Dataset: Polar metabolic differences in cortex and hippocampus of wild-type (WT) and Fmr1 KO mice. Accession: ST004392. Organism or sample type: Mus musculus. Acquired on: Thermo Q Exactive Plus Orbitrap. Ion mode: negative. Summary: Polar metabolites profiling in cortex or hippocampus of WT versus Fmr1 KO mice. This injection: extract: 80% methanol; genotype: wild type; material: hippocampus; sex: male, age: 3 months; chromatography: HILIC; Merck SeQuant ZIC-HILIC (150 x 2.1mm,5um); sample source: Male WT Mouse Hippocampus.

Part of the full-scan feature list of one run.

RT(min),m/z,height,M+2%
6.76,192.087,3.1e4,-
6.76,137.000,3.0e4,-
6.79,147.029,2.2e5,-
6.79,85.028,2.0e5,-
6.79,565.176,5.2e4,-
6.79,251.101,4.4e4,-
6.81,294.993,9.8e4,-
6.81,130.022,7.4e4,-
6.81,236.004,6.0e4,-
6.81,433.194,3.2e4,-
6.84,151.060,1.3e5,-
6.84,347.026,4.4e4,-
6.86,132.056,1.5e5,-
6.86,187.108,6.7e4,-
6.86,140.071,5.8e4,-
6.86,152.001,4.8e4,-
6.86,170.081,3.1e4,-
6.86,485.141,6.5e4,-
6.88,117.018,1.6e5,-
6.88,83.024,1.3e5,-
6.88,189.076,7.2e4,-
6.88,216.087,6.1e4,-
6.88,107.049,5.4e4,-
6.88,155.946,5.1e4,-
6.88,145.061,4.7e4,-
6.88,122.035,4.2e4,-
6.88,308.013,3.6e4,-
6.88,147.067,3.3e4,-
6.88,204.087,3.1e4,-
6.88,317.112,3.0e4,-
6.91,232.924,1.5e5,-
6.91,173.957,9.6e4,-
6.91,168.077,6.2e4,-
6.91,259.130,4.4e4,-
6.91,135.044,4.1e4,-
6.91,406.902,3.5e4,-
6.91,233.924,3.0e4,-
6.93,391.155,9.8e4,-
6.93,336.899,4.8e4,-
6.93,140.985,3.1e4,-
6.93,367.118,3.0e4,-
6.94,242.041,8.8e4,-
6.94,405.105,8.0e4,-
6.96,147.029,2.9e5,-
6.96,170.996,2.0e5,-
6.96,99.007,1.9e5,-
6.96,225.055,8.4e4,-
6.96,218.022,7.1e4,-
6.96,174.954,6.0e4,-
6.96,138.022,5.4e4,-
6.96,372.094,4.4e4,-
6.96,300.039,4.1e4,-
6.96,302.055,3.7e4,-
6.96,260.039,3.0e4,-
6.98,149.044,1.3e5,-
6.98,163.039,8.5e4,-
6.98,399.097,7.7e4,-
6.98,220.046,4.0e4,-
6.98,139.006,3.3e4,-
6.98,141.066,3.3e4,-
7.00,212.023,2.1e5,-
7.00,354.083,1.1e5,-
7.00,401.157,6.7e4,-
7.00,421.079,3.9e4,-
7.00,226.039,3.5e4,-
7.00,258.015,3.0e4,-
7.00,544.228,2.9e4,-
7.01,403.556,1.1e5,-
7.03,105.018,1.7e5,-
7.03,808.120,6.5e4,-
7.03,119.049,3.9e4,-
7.03,227.999,3.8e4,-
7.05,151.060,3.2e5,-
7.05,341.172,1.5e5,-
7.05,348.087,1.0e5,-
7.05,159.076,8.8e4,-
7.05,304.080,5.1e4,-
7.05,333.012,4.4e4,-
7.05,363.154,4.2e4,28
7.05,404.057,3.9e4,-
7.05,240.871,3.7e4,-
7.06,351.074,3.1e4,-
7.07,85.028,1.9e5,-
7.07,95.979,1.5e5,-
7.07,166.017,1.0e5,-
7.10,196.028,1.1e5,-
7.10,205.082,5.9e4,-
7.10,326.062,3.8e4,-
7.12,107.035,1.5e5,-
7.12,283.068,1.2e5,-
7.12,189.040,9.4e4,-
7.12,175.072,6.9e4,-
7.12,121.051,5.2e4,-
7.12,244.130,4.6e4,-
7.13,378.105,6.7e4,-
7.15,128.034,2.3e5,-
7.15,141.016,6.1e4,-
7.15,146.081,5.7e4,-
7.15,295.084,3.9e4,-
7.15,171.077,3.8e4,-
7.15,262.130,4.5e4,-
7.17,222.098,2.0e5,-
7.17,182.996,1.1e5,-
7.17,144.102,5.8e4,-
7.17,429.151,5.2e4,-
7.17,174.096,4.0e4,-
7.17,130.050,3.7e4,-
7.17,124.006,3.4e4,-
7.17,96.984,2.9e4,-
7.17,135.034,2.9e4,-
7.19,107.035,2.0e5,-
7.19,132.056,1.0e5,-
7.19,245.114,7.9e4,-
7.19,132.029,6.0e4,-
7.19,160.097,5.4e4,-
7.19,148.051,5.2e4,-
7.19,136.050,4.9e4,-
7.19,167.012,4.6e4,-
7.19,733.186,4.1e4,-
7.19,100.984,4.0e4,-
7.19,175.061,3.2e4,-
7.19,107.043,3.1e4,-
7.20,225.038,5.1e4,-
7.22,158.118,3.0e4,-
7.22,241.094,3.7e4,-
7.24,93.016,4.6e4,-
7.27,164.038,8.0e4,-
7.27,305.081,7.3e4,-
7.27,755.168,4.5e4,-
7.29,129.091,2.4e5,-
7.29,75.007,1.8e5,-
7.29,356.120,4.2e4,-
7.29,438.029,2.9e4,-
7.31,115.075,3.1e5,-
7.31,279.053,4.9e4,-
7.31,131.070,3.1e4,-
7.31,116.958,3.1e4,-
7.31,144.029,2.9e4,-
7.32,334.992,8.6e4,-
7.34,327.057,2.3e5,-
7.34,128.034,1.7e5,-
7.34,316.981,1.5e5,-
7.34,285.536,1.4e5,-
7.34,238.007,6.8e4,-
7.34,315.985,3.2e4,-
7.36,134.046,2.5e5,-
7.36,239.003,2.4e5,-
7.36,243.062,4.3e4,-
7.37,437.026,1.5e5,-
7.37,610.036,4.2e4,-
7.39,106.040,3.1e5,-
7.39,78.965,5.3e4,-
7.39,273.029,2.9e4,-
7.39,137.985,2.9e4,-
7.39,594.064,3.3e5,4
7.41,117.018,2.1e5,-
7.41,96.968,9.6e4,-
7.41,323.079,6.6e4,-
7.41,162.960,3.2e4,-
7.42,616.046,8.0e4,-
7.44,87.007,1.9e5,-
7.44,78.958,8.8e4,-
7.44,168.023,4.0e4,-
7.44,199.133,3.5e4,-
7.44,305.045,6.1e4,-
7.44,361.007,3.0e4,-
7.46,107.035,3.2e5,-
7.46,129.091,2.6e5,-
7.46,152.995,1.4e5,-
7.46,83.024,1.4e5,-
7.46,74.992,1.0e5,-
7.46,91.029,7.8e4,-
7.46,148.051,6.6e4,-
7.46,161.008,5.8e4,-
7.46,118.040,4.9e4,-
7.46,180.957,3.6e4,-
7.46,189.077,3.0e4,-
7.48,189.003,1.9e5,-
7.48,96.976,1.1e5,-
7.48,267.025,7.1e4,-
7.48,201.076,3.2e4,-
7.51,85.028,2.0e5,-
7.51,348.087,1.1e5,-
7.51,78.958,1.1e5,-
7.51,188.939,4.0e4,-
7.51,156.943,3.8e4,-
7.53,320.092,7.7e4,-
7.53,199.001,7.6e4,-
7.56,239.115,2.7e5,-
7.56,90.970,1.0e5,-
7.56,140.964,3.8e4,-
7.56,163.024,3.5e4,-
7.58,106.040,3.1e5,-
7.58,87.007,2.5e5,-
7.58,307.067,2.1e5,-
7.58,252.066,1.8e5,-
7.58,211.039,9.5e4,-
7.58,154.017,8.2e4,-
7.58,376.136,7.4e4,-
7.58,204.913,3.0e4,-
7.59,253.093,1.8e5,-
7.61,110.974,7.5e4,-
7.61,203.053,6.3e4,-
7.61,325.095,6.0e4,-
7.63,147.029,3.1e5,-
7.63,179.055,2.3e5,-
7.63,83.012,1.2e5,-
7.63,321.049,4.4e4,-
7.63,400.080,4.3e4,-
7.63,145.061,3.6e4,-
7.63,215.032,3.1e4,-
7.65,363.023,7.0e4,-
7.65,327.087,4.0e4,-
7.65,210.038,3.2e4,-
7.68,330.081,4.9e4,-
7.68,788.090,3.0e4,-
7.70,85.028,3.1e5,-
7.70,130.086,2.6e5,-
7.70,71.012,2.2e5,-
7.70,255.822,1.3e5,-
7.70,192.988,7.6e4,-
7.70,172.829,6.4e4,-
7.70,145.086,5.2e4,-
7.70,259.816,4.9e4,-
7.70,289.070,4.6e4,-
7.70,218.051,3.7e4,-
7.70,263.041,3.6e4,-
7.73,208.934,2.3e5,-
7.73,257.819,1.4e5,-
7.73,170.832,1.0e5,-
7.73,210.931,9.6e4,-
7.73,168.835,6.4e4,-
7.73,380.093,3.2e4,-
7.73,186.114,3.1e4,-
7.73,286.912,5.5e4,-
7.73,686.100,3.6e4,-
7.73,639.187,3.1e4,-
7.75,78.958,2.5e5,-
7.75,96.968,1.4e5,-
7.75,326.065,1.1e5,37
7.75,163.061,5.0e4,-
7.75,355.105,5.0e4,-
7.75,166.043,3.7e4,-
7.75,124.039,3.3e4,-
7.75,312.908,3.1e4,-
7.75,189.077,3.0e4,-
7.75,230.067,9.2e4,-
7.75,371.136,9.2e4,-
7.75,381.085,6.8e4,-
7.75,623.161,3.9e4,-
7.75,259.094,3.2e4,-
7.75,396.095,3.0e4,-
7.77,219.045,2.3e5,-
7.77,189.087,2.2e5,-
7.77,130.061,1.5e5,-
7.77,366.057,1.2e5,31
7.77,94.924,8.3e4,-
7.77,285.046,7.1e4,-
7.77,331.555,6.9e4,-
7.77,136.891,5.5e4,-
7.77,171.077,3.7e4,-
7.78,274.177,3.7e4,-
7.78,418.112,2.9e4,-
7.80,132.867,1.5e5,-
7.80,119.034,1.2e5,-
7.80,288.120,1.1e5,-
7.80,92.927,1.1e5,-
7.80,157.036,8.3e4,-
7.80,308.084,6.3e4,-
7.80,246.057,5.5e4,-
7.80,364.118,4.0e4,-
7.80,498.164,1.8e5,-
7.80,429.141,1.6e5,-
7.80,665.121,1.5e5,-
7.80,565.202,1.4e5,6
7.80,220.082,5.6e4,-
7.80,497.167,5.5e4,-
7.80,420.082,4.5e4,-
7.80,421.028,4.5e4,-
7.82,112.987,2.8e5,-
7.82,96.968,2.0e5,-
7.82,83.012,1.9e5,-
7.82,412.072,9.8e4,-
7.82,230.997,6.2e4,-
7.82,248.071,5.6e4,-
7.82,245.078,5.5e4,-
7.82,490.050,4.6e4,-
7.82,100.039,4.0e4,-
7.82,343.051,3.9e4,-
7.82,344.076,3.8e4,-
7.82,383.551,3.7e4,-
7.82,428.146,3.7e4,-
7.82,211.986,3.3e4,-
7.82,211.083,3.0e4,-
7.82,234.696,3.0e4,-
7.83,270.946,3.2e5,-
7.83,617.205,2.4e5,9
7.83,498.111,4.7e4,-
7.83,677.144,3.2e4,-
7.85,170.045,2.6e5,-
7.85,149.044,9.6e4,-
7.85,98.060,7.9e4,-
7.85,100.011,6.4e4,-
7.85,209.030,5.7e4,-
7.85,261.055,4.0e4,-
7.85,126.055,4.0e4,-
7.85,174.040,3.0e4,-
7.85,253.130,1.6e5,-
7.85,388.025,1.1e5,101
7.85,625.191,7.6e4,-
7.85,549.175,3.8e4,-
7.87,71.012,2.8e5,-
7.87,80.915,2.7e5,-
7.87,229.996,2.3e5,-
7.87,239.077,2.0e5,-
7.87,556.169,1.5e5,-
7.87,134.893,1.5e5,-
7.87,319.003,1.3e5,-
7.87,500.126,8.3e4,-
7.87,281.081,7.6e4,-
7.87,555.173,4.5e4,-
7.87,190.050,3.8e4,-
7.87,103.998,3.8e4,-
7.87,247.040,3.4e4,-
7.87,122.032,3.4e4,-
7.87,661.118,4.0e4,-
7.89,78.917,2.2e5,-
7.89,244.023,4.3e4,-
7.89,94.028,3.8e4,-
7.89,265.066,3.8e4,-
7.89,146.045,3.6e4,-
7.89,320.100,2.9e4,-
7.90,404.014,2.1e5,28
7.90,487.148,1.6e5,-
7.90,439.090,8.0e4,-
7.90,278.054,2.9e4,-
7.92,185.012,3.2e5,-
7.92,112.050,3.1e5,-
7.92,132.056,2.4e5,-
7.92,109.039,2.3e5,-
7.92,134.046,2.3e5,-
7.92,107.035,2.1e5,-
7.92,321.001,1.0e5,-
7.92,192.022,8.2e4,-
7.92,163.061,7.1e4,-
7.92,428.109,6.2e4,-
7.92,917.981,5.4e4,-
7.92,189.077,5.3e4,-
7.92,175.061,4.9e4,-
7.92,230.019,4.8e4,-
7.92,345.990,4.6e4,-
7.92,344.092,4.5e4,-
7.92,245.007,4.0e4,-
7.92,753.086,3.7e4,-
7.92,93.008,3.4e4,-
7.92,175.012,3.4e4,-
7.92,318.077,2.9e4,-
7.92,538.083,1.1e5,-
7.92,536.068,7.0e4,-
7.92,486.151,4.4e4,-
7.92,244.084,3.2e4,-
7.94,254.698,1.5e5,-
7.94,368.037,1.5e5,-
7.94,201.801,1.1e5,-
7.94,98.966,1.1e5,-
7.94,125.000,8.1e4,-
7.94,229.001,7.1e4,-
7.94,256.050,6.6e4,-
7.94,193.815,5.8e4,-
7.94,112.011,5.0e4,-
7.94,232.082,5.0e4,-
7.94,167.011,3.8e4,-
7.94,245.087,3.4e4,-
7.95,502.011,6.1e4,-
7.95,243.027,4.0e4,-
7.95,315.023,3.1e4,-
7.96,228.009,3.1e5,-
7.96,164.835,1.6e5,-
7.96,406.022,1.4e5,-
7.96,586.141,9.8e4,-
7.96,227.015,7.9e4,-
7.96,213.185,6.3e4,-
7.96,252.935,3.1e4,-
7.97,226.048,2.6e5,-
7.97,346.084,1.5e5,-
7.97,346.126,8.4e4,-
7.97,346.090,6.0e4,-
7.97,386.035,4.6e4,-
7.97,450.030,4.5e4,-
7.97,295.072,4.1e4,-
7.97,347.081,3.2e4,-
7.99,152.995,1.9e5,-
7.99,134.864,8.1e4,-
7.99,345.847,6.7e4,-
7.99,77.014,6.3e4,-
7.99,190.017,3.5e4,-
7.99,576.031,7.2e4,-
7.99,698.079,6.0e4,-
7.99,372.053,4.6e4,-
8.01,134.046,3.0e5,-
